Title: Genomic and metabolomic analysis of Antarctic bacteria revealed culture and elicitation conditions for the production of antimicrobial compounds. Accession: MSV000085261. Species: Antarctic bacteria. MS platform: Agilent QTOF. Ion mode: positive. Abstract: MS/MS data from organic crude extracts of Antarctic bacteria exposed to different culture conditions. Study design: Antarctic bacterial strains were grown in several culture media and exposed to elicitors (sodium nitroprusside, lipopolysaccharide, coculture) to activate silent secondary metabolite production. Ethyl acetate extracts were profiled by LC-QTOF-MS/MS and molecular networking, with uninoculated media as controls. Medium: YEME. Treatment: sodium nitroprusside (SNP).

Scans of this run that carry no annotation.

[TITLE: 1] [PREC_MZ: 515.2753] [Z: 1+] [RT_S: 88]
"mz","Relative intensity"
"177.010","4"
"180.062","1"
"184.074","1"
"187.107","4"
"229.161","1"
"352.023","2"
"353.233","2"
"356.287","1"
"398.179","4"
"429.199","2"
"472.274","1"
"499.203","2"
"515.281","100"
//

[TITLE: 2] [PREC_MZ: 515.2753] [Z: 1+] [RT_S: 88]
"mz","Relative intensity"
"140.066","4"
"142.068","5"
"159.095","2"
"199.102","5"
"229.149","2"
"236.128","3"
"249.123","2"
"273.144","2"
"291.135","1"
"299.108","1"
"326.195","2"
"335.203","4"
"337.236","5"
"353.233","3"
"354.228","3"
"382.473","1"
"431.195","1"
"455.053","2"
"458.200","2"
"472.214","2"
"497.259","2"
"499.183","1"
"515.282","100"
//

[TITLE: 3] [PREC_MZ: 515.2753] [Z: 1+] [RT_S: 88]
"mz","Relative intensity"
"70.061","100"
"85.064","42"
"87.043","15"
"139.045","29"
"172.071","44"
"175.085","46"
"178.063","14"
"186.103","15"
"203.046","29"
"235.120","29"
"241.056","45"
"245.090","27"
"247.147","29"
"264.072","46"
"281.107","30"
"285.139","79"
"292.151","43"
"301.149","7"
"337.224","21"
"353.232","31"
"375.211","12"
"377.097","42"
"389.161","15"
"390.169","40"
"398.196","24"
"472.237","32"
"485.150","21"
"515.281","94"
//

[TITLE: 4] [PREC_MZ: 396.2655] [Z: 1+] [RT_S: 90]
"mz","Relative intensity"
"166.054","56"
"174.034","41"
"203.050","60"
"238.087","10"
"261.129","61"
"271.154","34"
"281.110","89"
"282.084","100"
"283.168","98"
"321.112","42"
"323.134","45"
"323.935","20"
"336.081","27"
"343.211","26"
"350.057","31"
"351.142","42"
"354.163","65"
"354.982","24"
"361.139","36"
"365.165","16"
"378.103","27"
"382.087","44"
//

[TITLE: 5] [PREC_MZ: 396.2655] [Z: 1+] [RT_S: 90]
"mz","Relative intensity"
"91.055","5"
"143.030","3"
"149.060","5"
"186.039","8"
"191.073","3"
"195.107","3"
"224.031","5"
"230.084","3"
"253.174","7"
"265.065","9"
"267.124","4"
"273.077","3"
"279.075","5"
"280.087","11"
"281.125","4"
"287.095","2"
"293.179","4"
"299.093","7"
"301.114","3"
"309.085","4"
"322.665","2"
"337.151","5"
"337.286","5"
"371.046","2"
"372.229","3"
"378.163","2"
"381.095","3"
"396.269","100"
//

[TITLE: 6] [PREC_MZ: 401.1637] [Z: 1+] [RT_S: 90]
"mz","Relative intensity"
"88.043","7"
"117.054","4"
"137.129","10"
"150.049","4"
"212.062","4"
"223.112","1"
"239.172","18"
"251.119","10"
"267.023","2"
"271.152","2"
"275.162","5"
"279.104","8"
"288.040","6"
"288.132","4"
"291.116","3"
"304.089","7"
"340.133","7"
"373.164","4"
"375.237","7"
"383.172","6"
"386.214","4"
"401.159","100"
//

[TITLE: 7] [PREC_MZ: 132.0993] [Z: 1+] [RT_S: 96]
"mz","Relative intensity"
"55.931","3"
"58.062","4"
"59.052","3"
"62.928","2"
"62.937","2"
"73.025","6"
"86.095","100"
"87.101","7"
"92.978","1"
"93.067","3"
"94.062","5"
"105.034","6"
"106.071","13"
"108.040","4"
"116.998","2"
"117.845","2"
"132.101","67"
//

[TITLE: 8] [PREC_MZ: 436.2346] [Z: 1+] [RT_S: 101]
"mz","Relative intensity"
"86.095","1"
"140.066","1"
"162.121","3"
"169.099","2"
"257.144","1"
"265.111","1"
"294.092","1"
"307.185","1"
"310.113","1"
"310.247","2"
"336.133","1"
"368.271","1"
"393.211","1"
"394.167","2"
"418.021","1"
"418.238","1"
"420.116","1"
"436.241","100"
//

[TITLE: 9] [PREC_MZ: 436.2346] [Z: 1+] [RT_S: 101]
"mz","Relative intensity"
"69.067","59"
"82.942","56"
"86.098","67"
"130.069","35"
"138.046","59"
"148.041","82"
"149.128","99"
"152.031","96"
"163.079","41"
"170.044","44"
"191.017","63"
"194.110","52"
"208.114","33"
"217.101","47"
"234.050","36"
"237.121","68"
"238.077","39"
"263.089","41"
"270.209","41"
"276.095","40"
"283.121","45"
"284.138","36"
"293.098","37"
"325.043","38"
"356.020","32"
"380.178","42"
"393.097","36"
"418.231","100"
//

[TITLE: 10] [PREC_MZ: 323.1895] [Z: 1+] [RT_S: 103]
"mz","Relative intensity"
"57.073","28"
"68.051","56"
"84.026","46"
"91.060","10"
"107.047","32"
"123.055","26"
"130.061","38"
"133.031","33"
"137.073","5"
"147.064","9"
"159.041","14"
"163.111","100"
"164.113","61"
"182.057","17"
"185.041","10"
"189.054","40"
"194.088","20"
"208.068","14"
"208.087","39"
"291.041","83"
//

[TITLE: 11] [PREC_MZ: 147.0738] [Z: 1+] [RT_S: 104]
"mz","Relative intensity"
"69.057","7"
"84.044","54"
"85.025","10"
"85.048","3"
"91.052","5"
"96.043","8"
"101.072","5"
"102.058","17"
"107.057","2"
"114.056","8"
"129.068","4"
"130.049","100"
"131.056","3"
"132.041","12"
"132.079","7"
"132.127","1"
"133.013","37"
"147.077","19"
//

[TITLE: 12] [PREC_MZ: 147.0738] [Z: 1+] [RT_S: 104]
"mz","Relative intensity"
"51.022","66"
"53.038","20"
"55.001","38"
"55.021","24"
"55.052","24"
"56.049","100"
"58.063","22"
"61.010","57"
"62.012","7"
"63.023","3"
"65.038","46"
"66.033","19"
"71.033","21"
"73.044","49"
"74.920","19"
"77.037","85"
"78.032","59"
"79.047","46"
"80.047","25"
"81.032","39"
"84.041","40"
"91.053","39"
"104.051","21"
"107.049","26"
"115.009","8"
"131.082","30"
//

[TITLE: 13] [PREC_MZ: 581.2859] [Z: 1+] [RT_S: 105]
"mz","Relative intensity"
"154.083","4"
"240.065","2"
"262.113","1"
"379.158","2"
"381.286","2"
"420.229","1"
"437.146","6"
"514.283","1"
"536.277","2"
"558.849","3"
"578.117","1"
"581.291","100"
//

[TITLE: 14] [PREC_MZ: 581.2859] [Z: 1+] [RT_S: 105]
"mz","Relative intensity"
"70.066","7"
"95.085","11"
"112.001","3"
"140.067","7"
"181.133","8"
"245.182","8"
"263.068","4"
"295.014","11"
"419.238","13"
"420.229","11"
"442.234","11"
"554.738","3"
"577.909","1"
"579.048","3"
"581.289","100"
//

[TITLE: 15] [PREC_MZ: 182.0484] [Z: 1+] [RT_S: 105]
"mz","Relative intensity"
"68.026","11"
"75.024","62"
"76.028","16"
"95.090","9"
"100.043","8"
"107.061","12"
"108.045","74"
"109.048","12"
"109.069","18"
"121.087","6"
"129.072","5"
"134.045","100"
"135.024","5"
"135.049","24"
"137.114","3"
"138.011","8"
"138.088","6"
"142.028","4"
"142.084","9"
"149.998","3"
"155.071","3"
"156.081","3"
"164.064","7"
"165.019","41"
"165.073","11"
"165.952","3"
"167.018","10"
"169.057","5"
//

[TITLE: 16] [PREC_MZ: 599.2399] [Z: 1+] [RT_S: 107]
"mz","Relative intensity"
"378.172","1"
"437.193","1"
"581.222","1"
"599.248","100"
//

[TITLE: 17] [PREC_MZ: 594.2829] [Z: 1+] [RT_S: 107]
"mz","Relative intensity"
"61.962","2"
"82.038","6"
"111.048","3"
"113.058","2"
"119.085","100"
"120.088","8"
"127.038","3"
"129.051","3"
"133.064","8"
"134.094","2"
"135.081","5"
"145.045","2"
"147.061","3"
"188.113","2"
"227.106","2"
"245.112","2"
"263.123","2"
"280.127","3"
"281.138","10"
"295.130","2"
"297.128","4"
"298.132","2"
"299.137","2"
"409.167","3"
"415.215","8"
"416.213","3"
"577.262","9"
"578.269","5"
//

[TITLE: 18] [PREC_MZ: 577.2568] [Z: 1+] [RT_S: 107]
"mz","Relative intensity"
"91.036","2"
"92.057","4"
"112.051","6"
"119.086","100"
"120.086","13"
"130.057","2"
"133.065","16"
"135.080","8"
"145.048","6"
"151.068","2"
"161.095","4"
"230.122","3"
"277.101","1"
"279.128","2"
"281.136","7"
"295.121","7"
"297.130","18"
"297.170","2"
"298.134","5"
"299.149","6"
"310.167","1"
"397.192","1"
"397.217","1"
"415.211","9"
"416.218","5"
"443.188","2"
"563.105","2"
"577.262","80"
//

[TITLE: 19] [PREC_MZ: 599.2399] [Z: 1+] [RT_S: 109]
"mz","Relative intensity"
"161.027","2"
"375.267","4"
"437.185","1"
"465.199","4"
"474.148","8"
"514.357","1"
"595.473","1"
"599.243","100"
//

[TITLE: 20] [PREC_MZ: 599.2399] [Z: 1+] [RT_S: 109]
"mz","Relative intensity"
"140.073","7"
"308.981","2"
"373.204","3"
"437.206","3"
"484.669","1"
"538.152","4"
"567.062","1"
"581.155","2"
"595.674","2"
"599.248","100"
//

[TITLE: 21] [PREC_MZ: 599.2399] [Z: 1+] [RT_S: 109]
"mz","Relative intensity"
"105.064","2"
"129.060","24"
"179.107","4"
"253.073","9"
"274.104","2"
"321.018","10"
"321.127","8"
"371.080","10"
"407.114","5"
"437.185","76"
"438.201","24"
"438.486","4"
"439.187","3"
"492.120","16"
"571.336","14"
"581.242","4"
"584.328","11"
"599.247","100"
//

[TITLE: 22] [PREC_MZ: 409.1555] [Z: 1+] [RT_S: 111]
"mz","Relative intensity"
"89.998","9"
"120.080","26"
"187.136","9"
"187.153","45"
"193.144","30"
"196.237","14"
"217.189","27"
"245.125","38"
"280.143","20"
"291.070","12"
"292.078","27"
"293.172","16"
"315.062","22"
"323.120","12"
"337.139","14"
"391.150","46"
"391.718","3"
"393.062","12"
"393.137","19"
"395.251","5"
"409.157","100"
//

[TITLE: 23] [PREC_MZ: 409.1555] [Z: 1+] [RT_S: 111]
"mz","Relative intensity"
"59.047","27"
"68.050","100"
"71.047","16"
"91.051","46"
"95.080","29"
"109.049","29"
"120.083","37"
"121.083","26"
"127.079","36"
"133.009","43"
"149.043","43"
"151.108","25"
"152.071","32"
"153.052","27"
"193.071","26"
"209.113","17"
"210.120","24"
"211.000","26"
"264.090","22"
"265.039","23"
"267.005","21"
"274.057","18"
"275.968","18"
"287.115","26"
"291.094","19"
"338.139","19"
"351.164","36"
"364.157","21"
//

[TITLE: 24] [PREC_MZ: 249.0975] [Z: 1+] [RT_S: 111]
"mz","Relative intensity"
"53.037","46"
"54.040","51"
"55.020","83"
"55.057","32"
"67.051","65"
"69.069","29"
"70.061","100"
"77.037","31"
"81.001","25"
"84.041","61"
"92.047","56"
"98.057","22"
"103.053","31"
"104.049","37"
"105.031","25"
"105.067","35"
"130.074","26"
"143.065","41"
"150.088","25"
"168.061","74"
"186.018","59"
"193.089","22"
"203.032","49"
"203.061","41"
"220.093","19"
"230.094","31"
"235.088","25"
"249.096","52"
//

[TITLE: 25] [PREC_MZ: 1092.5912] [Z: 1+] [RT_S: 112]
"mz","Relative intensity"
"139.072","1"
"187.235","1"
"658.377","2"
"673.366","1"
"727.140","1"
"731.472","2"
"1047.148","1"
"1077.507","1"
"1092.605","100"
//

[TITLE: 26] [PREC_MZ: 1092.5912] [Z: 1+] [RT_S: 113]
"mz","Relative intensity"
"439.245","1"
"510.272","1"
"519.231","5"
"601.867","1"
"688.932","1"
"729.132","2"
"735.068","1"
"757.835","1"
"817.259","1"
"835.363","1"
"935.461","1"
"947.321","1"
"952.522","1"
"960.244","1"
"1008.703","1"
"1026.295","2"
"1031.196","2"
"1065.600","1"
"1087.701","2"
"1088.477","1"
"1092.599","100"
//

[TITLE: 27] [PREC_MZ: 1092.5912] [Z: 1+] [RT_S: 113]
"mz","Relative intensity"
"70.063","3"
"100.947","2"
"140.061","2"
"184.090","5"
"294.068","1"
"511.220","4"
"597.321","2"
"627.213","2"
"650.201","2"
"662.857","5"
"685.443","2"
"705.100","1"
"718.341","4"
"729.418","6"
"755.373","1"
"759.301","2"
"846.551","10"
"857.237","4"
"865.406","3"
"888.547","3"
"995.283","1"
"1042.118","2"
"1048.636","1"
"1049.565","2"
"1054.993","1"
"1075.579","2"
"1077.123","2"
"1092.606","100"
//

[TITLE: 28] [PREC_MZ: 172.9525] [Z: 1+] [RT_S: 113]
"mz","Relative intensity"
"58.065","18"
"69.070","33"
"74.014","16"
"83.086","12"
"91.056","10"
"97.040","17"
"104.069","14"
"119.083","11"
"128.997","16"
"131.083","18"
"132.042","38"
"132.077","18"
"144.080","26"
"144.958","28"
"145.965","11"
"146.962","21"
"172.955","100"
//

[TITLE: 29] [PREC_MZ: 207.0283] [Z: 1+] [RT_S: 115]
"mz","Relative intensity"
"133.098","5"
"140.081","2"
"149.131","5"
"152.017","6"
"164.986","3"
"174.066","4"
"182.125","5"
"191.001","4"
"192.001","2"
"192.987","1"
"193.073","2"
"193.113","4"
"207.030","100"
//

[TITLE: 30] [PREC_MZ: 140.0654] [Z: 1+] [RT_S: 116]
"mz","Relative intensity"
"51.941","3"
"52.998","3"
"55.000","1"
"55.052","4"
"57.070","3"
"59.047","2"
"71.086","2"
"74.100","10"
"79.049","4"
"81.057","2"
"81.068","5"
"95.049","11"
"96.077","47"
"100.032","4"
"105.067","8"
"115.052","3"
"122.061","5"
"125.089","1"
"126.055","2"
"140.068","100"
//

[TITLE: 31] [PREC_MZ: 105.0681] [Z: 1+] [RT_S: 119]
"mz","Relative intensity"
"60.041","6"
"65.035","16"
"70.061","2"
"77.034","100"
"78.033","2"
"79.049","50"
"80.054","3"
"80.934","8"
"91.051","15"
"92.055","5"
"103.049","15"
//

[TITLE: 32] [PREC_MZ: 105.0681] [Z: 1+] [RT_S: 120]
"mz","Relative intensity"
"51.019","52"
"53.034","13"
"77.035","100"
"78.034","9"
"79.050","12"
"80.056","6"
"92.048","2"
"103.051","10"
"105.065","10"
//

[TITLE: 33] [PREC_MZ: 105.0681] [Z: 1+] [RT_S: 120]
"mz","Relative intensity"
"50.013","15"
"51.019","100"
"52.028","17"
"53.034","6"
"53.935","12"
"58.059","1"
"62.007","10"
"65.038","16"
"67.033","14"
"77.032","60"
"92.049","3"
//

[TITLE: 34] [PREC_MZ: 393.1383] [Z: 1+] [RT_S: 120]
"mz","Relative intensity"
"56.045","17"
"57.064","14"
"83.058","52"
"125.067","64"
"125.086","11"
"147.083","16"
"154.039","10"
"187.149","14"
"193.113","10"
"199.084","52"
"200.087","26"
"207.069","9"
"237.107","13"
"242.087","17"
"254.114","14"
"264.114","11"
"269.075","25"
"276.089","10"
"280.131","12"
"283.162","24"
"305.123","27"
"306.090","9"
"349.992","12"
"351.124","100"
"351.369","10"
"352.120","17"
"359.319","19"
"377.245","8"
//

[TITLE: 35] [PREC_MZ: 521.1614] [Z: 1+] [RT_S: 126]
"mz","Relative intensity"
"195.147","2"
"263.156","6"
"409.147","1"
"451.122","1"
"459.170","1"
"475.572","1"
"504.182","4"
"515.323","3"
"521.168","100"
//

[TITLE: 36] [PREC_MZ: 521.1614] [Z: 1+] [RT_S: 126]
"mz","Relative intensity"
"140.070","12"
"151.155","1"
"196.035","5"
"342.207","2"
"475.170","2"
"477.107","6"
"505.334","2"
"521.167","100"
//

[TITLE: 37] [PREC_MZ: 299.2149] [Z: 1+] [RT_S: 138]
"mz","Relative intensity"
"130.052","2"
"131.059","5"
"138.054","5"
"257.174","5"
"283.125","5"
"284.115","5"
"299.217","100"
//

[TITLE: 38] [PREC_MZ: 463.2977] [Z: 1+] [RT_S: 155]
"mz","Relative intensity"
"125.043","4"
"177.145","1"
"215.077","3"
"405.167","2"
"463.291","100"
//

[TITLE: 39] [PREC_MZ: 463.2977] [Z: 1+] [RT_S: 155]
"mz","Relative intensity"
"57.059","10"
"73.017","17"
"111.030","29"
"112.042","24"
"142.063","12"
"156.059","20"
"188.073","10"
"199.083","10"
"216.058","13"
"243.112","9"
"319.136","10"
"337.153","21"
"340.140","5"
"463.295","100"
//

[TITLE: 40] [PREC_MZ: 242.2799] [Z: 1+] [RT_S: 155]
"mz","Relative intensity"
"57.060","100"
"58.062","11"
"71.076","38"
"85.091","34"
"98.901","7"
"99.104","6"
"170.191","3"
"189.155","4"
"213.006","8"
//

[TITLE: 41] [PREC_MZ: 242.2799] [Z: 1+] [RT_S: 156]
"mz","Relative intensity"
"57.062","100"
"58.064","18"
"82.057","19"
"85.020","21"
"141.058","5"
"227.069","12"
//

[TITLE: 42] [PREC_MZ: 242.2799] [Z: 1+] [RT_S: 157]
"mz","Relative intensity"
"57.068","8"
"71.082","18"
"72.086","2"
"85.101","14"
"135.113","2"
"143.104","2"
"188.145","3"
"242.278","100"
//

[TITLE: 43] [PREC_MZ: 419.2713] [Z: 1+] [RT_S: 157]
"mz","Relative intensity"
"52.995","46"
"57.068","100"
"59.045","32"
"71.081","81"
"83.012","13"
"85.097","85"
"89.055","98"
"112.044","18"
"183.035","19"
"209.120","29"
"281.083","36"
"293.075","17"
"293.141","13"
"318.147","22"
"378.259","32"
"385.240","11"
//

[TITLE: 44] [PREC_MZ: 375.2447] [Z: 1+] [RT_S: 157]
"mz","Relative intensity"
"85.095","6"
"87.041","8"
"89.060","14"
"99.114","6"
"177.100","2"
"195.117","13"
"208.883","6"
"267.172","2"
"315.045","4"
"359.216","3"
"360.288","7"
"361.294","5"
"375.244","100"
//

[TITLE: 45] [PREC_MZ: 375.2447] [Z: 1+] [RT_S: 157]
"mz","Relative intensity"
"57.066","36"
"68.020","12"
"71.080","6"
"83.080","12"
"85.098","11"
"87.041","17"
"89.056","29"
"97.057","3"
"103.066","6"
"133.080","19"
"274.083","5"
"284.847","11"
"334.159","6"
"375.247","100"
//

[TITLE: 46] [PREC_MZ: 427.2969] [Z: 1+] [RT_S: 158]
"mz","Relative intensity"
"89.055","1"
"158.971","1"
"271.158","2"
"271.185","1"
"371.789","1"
"383.308","1"
"413.093","1"
"427.301","100"
//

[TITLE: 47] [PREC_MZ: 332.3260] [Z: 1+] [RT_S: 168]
"mz","Relative intensity"
"57.070","1"
"97.100","1"
"117.070","1"
"119.085","16"
"212.240","4"
"332.329","100"
//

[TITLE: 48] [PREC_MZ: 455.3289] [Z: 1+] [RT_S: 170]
"mz","Relative intensity"
"455.335","100"
//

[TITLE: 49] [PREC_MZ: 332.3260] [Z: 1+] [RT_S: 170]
"mz","Relative intensity"
"79.049","1"
"119.087","17"
"131.886","2"
"212.235","4"
"213.236","1"
"332.331","100"
//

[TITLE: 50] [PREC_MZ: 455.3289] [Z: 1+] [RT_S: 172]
"mz","Relative intensity"
"186.882","3"
"455.334","100"
//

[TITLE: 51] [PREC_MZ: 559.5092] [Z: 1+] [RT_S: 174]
"mz","Relative intensity"
"59.051","14"
"73.026","1"
"93.067","6"
"95.083","4"
"119.083","5"
"146.909","6"
"159.053","4"
"229.244","2"
"230.056","15"
"232.945","6"
"282.275","12"
"311.138","10"
"366.302","3"
"367.269","5"
"367.289","6"
"444.195","6"
"502.390","3"
"504.285","12"
"513.402","6"
"515.307","8"
"516.327","3"
"518.323","2"
"559.517","100"
//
